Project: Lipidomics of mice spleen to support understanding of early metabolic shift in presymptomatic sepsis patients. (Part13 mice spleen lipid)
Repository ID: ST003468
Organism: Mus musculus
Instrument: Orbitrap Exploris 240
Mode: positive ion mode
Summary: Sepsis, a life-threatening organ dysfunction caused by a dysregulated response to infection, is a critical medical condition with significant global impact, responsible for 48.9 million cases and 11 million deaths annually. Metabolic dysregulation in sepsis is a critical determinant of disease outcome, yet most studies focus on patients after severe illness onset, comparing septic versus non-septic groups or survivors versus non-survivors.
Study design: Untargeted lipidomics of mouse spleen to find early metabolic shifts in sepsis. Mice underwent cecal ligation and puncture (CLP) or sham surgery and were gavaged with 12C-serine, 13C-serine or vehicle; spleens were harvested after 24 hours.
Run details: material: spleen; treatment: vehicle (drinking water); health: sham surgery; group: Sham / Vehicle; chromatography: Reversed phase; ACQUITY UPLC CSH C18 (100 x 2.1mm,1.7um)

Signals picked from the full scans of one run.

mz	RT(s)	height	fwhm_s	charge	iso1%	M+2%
760.199	530	2.1e5	9	-	-	-
932.622	530	4.7e5	9	1	55	-
761.201	530	1.8e5	6	1	69	28
773.588	531	1.2e6	11	-	-	-
766.537	531	9.4e5	11	1	51	-
878.560	532	2.2e5	9	1	44	-
742.538	533	1.1e6	11	1	47	-
800.559	534	4.5e5	9	1	54	-
794.529	534	1.9e5	11	-	-	-
1132.202	536	4.5e5	10	1	105	-
1109.169	536	4.5e5	11	1	41	-
1135.199	536	3.4e5	11	1	51	27
632.525	536	2.1e5	7	1	40	-
1146.215	536	1.9e5	9	1	94	106
816.588	537	1.5e6	13	1	51	-
1160.232	537	8.3e5	10	1	106	108
797.616	538	1.4e6	15	-	-	-
808.480	538	3.4e5	10	-	-	-
653.454	538	2.5e5	7	1	39	-
724.594	538	2.2e5	8	-	-	-
616.464	538	2.1e5	15	-	-	-
1104.170	538	2.0e6	12	1	89	94
768.493	538	5.6e5	9	1	43	-
236.168	538	2.6e5	16	-	-	-
908.612	538	2.3e5	5	1	56	-
371.240	539	5.4e5	18	-	-	-
830.462	539	5.3e5	9	1	40	-
892.431	539	2.3e5	9	1	65	-
615.462	539	2.1e5	6	-	-	-
762.476	540	8.3e5	10	1	47	-
1448.048	540	7.6e5	8	1	107	60
832.584	540	1.5e6	9	1	51	-
798.601	540	7.8e5	16	-	-	-
848.557	540	4.2e5	9	1	49	26
536.202	541	1.8e5	10	-	-	-
983.314	542	5.9e5	9	-	-	-
982.312	542	5.8e5	8	-	-	-
970.294	542	2.2e5	5	-	-	-
985.311	542	2.9e5	7	1	66	-
747.601	542	2.7e5	11	-	-	-
718.535	542	1.9e5	7	-	-	-
929.247	543	6.7e5	9	1	51	-
892.213	544	9.7e5	7	-	-	-
753.586	544	8.7e5	9	1	48	-
954.282	544	7.3e5	7	1	86	89
799.603	544	3.7e5	16	-	-	-
1072.234	544	2.7e5	7	1	77	79
926.251	544	1.8e6	8	1	80	70
893.211	544	9.4e5	9	1	53	42
909.228	544	3.5e5	8	-	-	-
969.298	544	3.1e5	4	-	-	-
968.295	544	2.8e5	6	-	-	-
856.583	545	1.5e6	9	1	48	-
766.573	545	8.0e5	12	1	54	-
910.221	545	4.9e5	8	1	79	49
872.556	545	4.0e5	7	1	55	-
801.161	545	2.0e5	6	-	-	-
891.212	546	1.3e6	8	-	-	-
1045.203	546	1.2e6	14	1	84	63
714.250	546	8.6e5	9	1	69	51
1458.087	546	6.6e5	8	1	81	50
984.311	546	4.5e5	9	-	-	-
1101.268	546	3.5e5	8	1	65	-
222.112	546	3.0e5	63	-	-	-
852.249	546	2.5e5	16	-	-	-
361.366	546	2.2e5	7	-	-	-
1474.066	546	2.0e5	5	1	109	-
792.553	546	7.3e5	9	-	-	-
732.545	546	3.6e5	3	-	-	-
703.214	546	2.5e5	24	-	-	-
424.364	546	2.2e5	15	-	-	-
630.195	547	2.5e5	16	-	-	-
918.524	547	5.3e5	13	-	-	-
824.543	548	1.1e6	11	1	66	-
1044.204	548	1.1e6	13	-	-	-
755.542	548	9.9e5	9	-	-	-
814.512	548	5.1e5	10	-	-	-
1487.606	548	5.1e5	6	-	-	-
793.554	548	3.4e5	9	-	-	-
739.586	548	3.1e5	10	-	-	-
556.443	548	2.6e5	5	-	-	-
757.052	549	1.6e6	8	-	-	-
818.523	549	1.6e6	10	-	-	-
735.503	549	1.2e6	10	-	-	-
768.552	549	1.2e6	10	1	60	-
886.511	549	7.4e5	10	1	49	-
788.039	549	6.0e5	9	2	51	-
1490.114	549	5.6e5	7	1	107	-
1123.834	549	5.1e5	5	2	72	-
793.625	549	3.9e5	10	-	-	-
808.495	549	3.0e5	10	-	-	-
745.558	549	1.7e6	6	2	130	-
860.615	549	1.6e6	10	1	67	-
1484.103	549	1.5e6	7	1	82	52
1146.834	549	8.8e5	7	2	98	-
386.762	549	7.9e5	10	2	44	-
761.533	549	4.7e5	8	2	84	-
834.497	549	4.5e5	14	-	-	-
854.517	549	4.0e5	11	-	-	-
762.544	549	3.9e5	11	-	-	-
